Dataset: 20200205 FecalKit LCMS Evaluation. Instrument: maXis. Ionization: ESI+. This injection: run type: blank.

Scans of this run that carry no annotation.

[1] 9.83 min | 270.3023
mz,intensity
270.303,100
186.199,9
111.051,8
124.062,8
181.063,8
82.915,6
138.019,5
98.034,5
213.100,5
132.962,5

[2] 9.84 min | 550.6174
mz,intensity
298.335,100
299.340,37
296.320,27
80.914,25
547.350,24
251.108,23
218.910,20
163.049,20
379.197,20
548.555,19

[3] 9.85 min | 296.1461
mz,intensity
158.943,100
90.947,92
235.117,51
226.936,45
237.088,43
123.016,40
254.272,27
294.127,27
124.017,22
175.082,21

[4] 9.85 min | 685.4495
mz,intensity
683.363,100
181.028,92
683.305,74
179.045,73
183.041,68
434.953,61
660.747,56
209.060,55
259.037,53
268.142,50

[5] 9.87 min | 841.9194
mz,intensity
841.923,100
798.037,16
798.308,14
840.391,13
797.281,12
177.069,12
313.187,11
820.816,11
425.185,11
227.046,10

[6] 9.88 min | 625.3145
mz,intensity
622.031,100
623.030,32
540.005,13
229.906,8
331.943,6
269.918,6
290.930,5
623.393,5
267.927,4
185.927,4

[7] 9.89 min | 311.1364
mz,intensity
311.137,100
237.095,30
181.063,22
80.917,21
309.117,21
193.068,15
252.119,12
179.049,11
309.161,11
184.872,10

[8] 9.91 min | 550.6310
mz,intensity
550.626,100
298.336,10
296.323,2
547.398,2
210.878,2
547.490,2
94.866,2
216.904,1
295.105,1
425.865,1

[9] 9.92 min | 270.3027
mz,intensity
270.304,100
186.200,7
203.016,6
211.081,6
254.123,6
191.082,5
230.126,5
95.053,4
176.973,4
137.033,4

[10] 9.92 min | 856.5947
mz,intensity
856.593,100
853.563,31
245.065,23
226.934,23
844.600,21
814.987,20
688.332,18
845.811,18
787.558,18
853.466,18

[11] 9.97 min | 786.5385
mz,intensity
124.062,100
122.070,55
663.453,28
187.018,22
495.263,20
783.199,17
439.198,15
125.067,13
445.234,13
314.152,13

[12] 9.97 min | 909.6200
mz,intensity
247.150,100
124.061,42
909.628,12
115.937,11
181.065,11
906.641,9
513.262,8
896.118,8
685.440,8
248.157,7
